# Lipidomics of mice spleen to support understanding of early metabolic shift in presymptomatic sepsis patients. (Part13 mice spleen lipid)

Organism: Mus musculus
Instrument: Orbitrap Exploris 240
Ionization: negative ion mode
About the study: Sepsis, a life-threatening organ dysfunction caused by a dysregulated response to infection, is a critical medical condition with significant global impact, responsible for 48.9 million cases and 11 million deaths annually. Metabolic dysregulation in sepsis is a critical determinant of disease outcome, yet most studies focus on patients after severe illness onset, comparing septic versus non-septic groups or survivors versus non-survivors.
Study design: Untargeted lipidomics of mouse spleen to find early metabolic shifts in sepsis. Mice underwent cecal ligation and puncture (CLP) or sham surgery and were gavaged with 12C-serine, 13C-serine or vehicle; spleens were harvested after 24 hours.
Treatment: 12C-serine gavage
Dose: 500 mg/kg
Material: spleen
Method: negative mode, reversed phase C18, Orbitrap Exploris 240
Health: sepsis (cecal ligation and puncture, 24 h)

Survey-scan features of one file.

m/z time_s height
803.196 791 1.8e6
1238.144 791 1.6e6
1097.208 791 1.4e6
1134.249 791 1.2e6
274.822 791 1.0e6
275.322 791 1.0e6
1133.249 791 9.5e5
227.493 791 7.9e5
1137.248 791 6.9e5
1100.431 792 2.8e6
981.117 792 2.3e6
1100.148 792 2.3e6
1183.123 792 1.5e6
878.215 792 1.4e6
201.071 792 1.2e6
1218.111 792 1.1e6
800.626 792 1.1e6
275.072 792 9.1e5
877.209 792 7.5e5
1241.144 792 7.0e5
203.074 793 2.0e6
1282.153 793 8.3e5
1045.176 793 6.9e5
1284.145 793 6.7e5
802.126 793 6.1e5
812.540 793 1.3e6
921.150 793 1.3e6
1043.179 793 8.8e5
1011.134 793 7.7e5
985.116 793 6.9e5
1173.234 794 1.3e6
752.559 794 5.9e5
1066.135 794 5.3e5
1198.188 795 1.3e6
1190.158 795 2.1e6
1188.158 795 1.5e6
1221.186 796 1.6e6
1289.171 796 1.3e6
995.077 796 7.3e5
1184.124 796 6.9e5
1381.858 796 6.3e5
1201.194 796 6.2e5
1201.116 796 5.7e5
764.558 796 4.7e5
1014.092 796 3.5e5
1194.160 796 3.2e5
1104.146 796 2.9e5
778.575 796 1.6e6
1213.154 796 1.2e6
1292.168 796 1.2e6
1212.157 796 9.1e5
843.659 797 6.6e5
817.644 798 4.5e5
820.586 798 4.2e5
1112.119 798 2.7e5
1057.225 798 8.5e5
1294.164 798 8.2e5
857.674 798 6.9e5
1040.214 798 6.1e5
1039.211 798 5.7e5
794.570 798 4.9e5
371.065 798 4.1e5
1102.189 798 3.4e5
1135.226 798 3.4e5
787.075 798 2.7e5
949.163 799 1.4e6
1033.185 799 6.9e5
1007.166 799 5.5e5
1041.198 800 9.1e5
842.627 800 7.8e5
770.570 800 6.8e5
920.642 800 5.2e5
804.591 800 5.2e5
1145.093 800 4.7e5
1069.097 800 2.7e5
869.646 800 2.7e5
1291.169 800 1.5e6
1293.165 800 9.2e5
1211.155 800 8.4e5
1133.229 800 4.3e5
1044.182 800 4.0e5
1161.143 800 2.8e5
1234.190 801 6.2e5
688.588 801 5.3e5
1131.243 801 3.3e5
206.973 802 8.8e5
1239.164 802 7.0e5
1253.101 802 4.8e5
818.157 802 6.1e5
1251.104 802 5.5e5
817.158 802 5.1e5
1174.198 802 4.4e5
1117.054 802 4.0e5
242.943 803 6.1e5
727.107 803 3.6e5
1312.070 803 3.4e5
1243.163 803 3.0e5
1103.150 803 2.8e5
1162.140 803 2.8e5
1161.220 804 2.8e6
1097.208 804 9.3e5
1026.304 804 8.0e5
1170.083 804 7.8e5
1252.101 804 7.1e5
1026.274 804 5.5e5
1093.149 804 1.0e6
1181.204 804 9.5e5
1026.020 804 7.9e5
1084.158 804 7.2e5
1205.103 804 3.8e5
1240.075 804 3.6e5
1019.200 804 3.3e5
1061.138 805 2.8e6
1089.151 805 2.0e6
953.124 805 1.7e6
1162.053 805 1.6e6
1160.055 805 1.4e6
792.612 805 7.7e5
1150.024 805 6.6e5
1242.074 805 6.4e5
1131.134 805 5.3e5
982.117 805 4.8e5
1254.101 805 4.3e5
1115.055 805 3.8e5
1123.207 805 3.5e5
828.590 805 2.8e5
1191.230 805 2.8e5
802.575 805 1.2e6
1152.022 805 9.6e5
846.562 805 8.6e5
981.117 805 4.4e5
843.659 805 3.8e5
914.549 805 3.0e5
743.138 806 1.4e6
1020.221 806 9.2e5
745.138 806 8.0e5
1019.222 806 7.8e5
1250.103 806 4.6e5
833.189 807 4.7e5
235.926 807 3.9e5
1178.777 808 4.7e5
910.654 808 2.9e5
1057.090 809 5.1e5
310.931 809 4.1e5
692.340 809 3.7e5
1146.097 809 3.6e5
1092.057 809 2.7e6
1152.188 809 2.2e6
1110.117 809 1.8e6
1090.059 809 1.6e6
1206.099 809 1.5e6
1204.098 809 9.9e5
1185.183 809 6.5e5
1183.198 809 5.3e5
1125.177 809 3.7e5
1153.187 810 2.6e6
1033.183 810 2.1e6
897.153 810 1.3e6
921.150 810 1.0e6
1024.178 810 8.8e5
1214.133 810 8.6e5
967.064 810 8.0e5
1103.171 810 7.9e5
967.323 810 7.6e5
882.140 810 6.7e5
1055.093 810 3.9e5
1104.161 810 3.1e5
241.553 810 2.8e5
1040.200 811 5.0e5
936.203 811 4.7e5
378.918 811 3.4e5
868.644 811 3.2e5
1266.228 812 1.6e6
1040.122 812 1.1e6
1032.091 812 1.0e6
780.589 812 1.0e6
461.116 812 7.1e5
1050.151 812 4.6e5
1311.071 812 3.3e5
1313.070 812 3.3e5
833.189 813 1.9e6
1042.121 813 1.3e6
1044.118 813 7.2e5
639.127 813 5.4e5
440.889 813 3.8e5
1277.101 813 9.6e5
1280.099 813 7.1e5
249.978 813 5.1e5
1428.117 813 4.9e5
1303.203 813 3.2e5
728.560 814 2.0e6
1109.249 814 1.7e6
1120.141 814 1.2e6
1214.156 814 8.3e5
949.162 815 2.1e6
1151.187 815 1.9e6
1039.209 815 1.2e6
1156.187 815 1.2e6
1042.212 815 8.9e5
921.151 815 2.5e6
713.055 815 7.6e5
1071.167 816 2.7e6
926.664 816 2.0e6
937.110 816 1.5e6
804.590 816 1.3e6
567.088 816 1.1e6
1328.195 816 1.1e6
987.632 816 1.0e6
1192.101 816 8.8e5
849.110 816 8.4e5
521.082 816 7.3e5
1104.182 816 4.4e5
778.576 817 2.7e6
1199.286 817 2.4e6
935.111 817 1.6e6
1221.184 817 1.3e6
1026.091 817 9.1e5
1228.207 817 8.2e5
727.107 817 5.7e5
877.212 817 2.6e6
299.044 817 1.9e6
1175.109 817 1.9e6
203.074 817 1.3e6
1016.724 817 1.2e6
293.578 817 9.1e5
851.110 817 8.0e5
315.058 817 8.0e5
227.494 817 7.7e5
201.071 817 6.9e5
1198.287 817 6.7e5
953.132 817 5.0e5
1174.116 818 2.5e6
995.079 818 1.3e6
1132.134 818 1.3e6
1325.196 818 1.3e6
1160.161 818 1.2e6
822.602 818 1.2e6
993.650 818 1.2e6
1131.134 818 1.0e6
909.226 818 1.0e6
1193.099 818 8.7e5
1191.102 818 7.4e5
1329.194 818 7.0e5
936.112 818 1.7e6
1009.130 818 1.2e6
1272.207 818 1.1e6
847.646 818 9.3e5
1012.128 818 8.5e5
899.647 818 8.1e5
596.121 818 7.5e5
927.669 818 6.7e5
835.186 818 6.7e5
861.183 819 2.5e6
639.127 819 1.4e6
890.198 819 9.5e5
789.144 819 6.3e5
859.205 819 5.8e5
889.196 820 1.0e6
1185.195 820 6.0e5
1183.197 820 5.7e5
1151.187 820 2.2e6
1262.180 820 1.2e6
1275.208 820 8.5e5
1211.152 820 4.0e5
1160.239 821 2.3e6
1159.238 821 2.0e6
1289.171 821 9.0e5
1252.147 821 6.3e5
1417.151 821 2.9e5
491.359 821 2.8e5
1254.146 822 1.2e6
1213.156 822 6.9e5
1293.168 822 6.2e5
1130.262 822 5.0e5
1227.216 822 3.7e5
1129.261 822 3.1e5
1323.106 822 6.6e5
886.653 822 2.9e5
780.591 823 7.2e5
754.575 823 3.4e5
1010.131 824 1.1e6
1043.212 824 2.6e5
1205.061 824 1.4e6
1296.110 824 9.3e5
1066.223 824 8.6e5
1251.065 824 7.3e5
1065.223 824 6.9e5
1295.109 824 6.8e5
1076.114 824 5.8e5
249.978 824 4.7e5
1255.063 824 4.2e5
1084.149 824 3.9e5
1069.095 824 2.7e5
1338.069 825 7.5e5
1056.244 825 5.5e5
936.670 825 2.9e5
977.230 826 7.5e5
1085.219 826 6.3e5
1087.217 826 5.4e5
1337.067 826 4.0e5
1174.203 826 2.9e5
521.083 826 1.7e6
1040.123 826 8.5e5
662.111 826 7.4e5
1050.152 826 6.2e5
1026.247 826 3.6e5
834.189 826 3.5e5
964.211 826 3.4e5
1384.078 826 2.8e5
1152.189 827 2.5e6
1155.185 827 1.8e6
861.183 827 1.4e6
1193.098 827 1.1e6
1181.204 827 8.8e5
661.110 827 8.8e5
1191.098 827 8.3e5
1032.158 827 5.7e5
1224.124 827 4.5e5
1027.244 827 4.2e5
1024.208 827 4.2e5
1185.196 827 4.0e5
1032.090 827 4.0e5
1379.107 827 3.8e5
1204.100 827 3.4e5
1242.075 827 3.0e5
1390.003 828 5.3e5
1216.131 828 4.5e5
1195.097 828 4.5e5
1389.004 828 3.2e5
1203.281 828 4.0e5
1352.124 828 2.7e5
1323.107 829 9.2e5
1077.189 829 5.8e5
1205.280 829 5.1e5
1075.189 829 5.0e5
880.124 829 4.6e5
1174.112 829 4.1e5
235.926 829 3.9e5
787.073 829 3.6e5
1302.205 829 3.4e5
654.560 829 2.9e5
339.199 829 2.7e5
1040.215 830 2.8e6
664.588 830 1.3e6
638.573 830 1.1e6
772.586 830 4.6e5
1009.130 830 1.0e6
1069.278 830 5.5e5
1388.002 830 2.8e5
1091.222 831 2.7e6
567.088 831 2.4e6
804.105 831 1.2e6
805.104 831 1.1e6
1061.242 831 1.0e6
1173.218 831 9.3e5
895.155 831 7.7e5
1114.228 831 5.3e5
1400.032 831 3.9e5
1125.212 831 3.5e5
1442.188 831 3.3e5
1102.050 831 2.7e5
1353.115 831 2.6e5
1145.093 832 2.6e6
844.643 832 2.5e6
922.659 832 2.4e6
461.116 832 2.0e6
1247.218 832 1.8e6
803.105 832 1.4e6
859.690 832 1.4e6
893.155 832 1.0e6
1192.098 832 1.0e6
871.662 832 9.2e5
507.121 832 8.7e5
1164.214 832 8.3e5
990.646 832 7.4e5
1194.098 832 7.0e5
1380.108 832 6.1e5
984.629 832 3.6e5
881.137 832 3.5e5
912.627 832 3.5e5
798.602 832 3.0e5
1187.326 832 3.0e5
1144.130 832 3.0e5
1415.162 832 5.5e5
1383.214 832 4.3e5
1282.290 832 2.6e5
818.628 833 8.9e5
896.643 833 7.4e5
1279.296 833 6.5e5
1472.345 833 4.3e5
1473.126 833 4.1e5
1417.155 833 3.4e5
833.674 833 3.1e5
1263.138 833 2.1e6
1430.118 833 1.1e6
1427.119 833 7.8e5
1303.210 833 7.0e5
1379.221 833 6.5e5
1413.164 833 3.9e5
1440.190 833 2.9e5
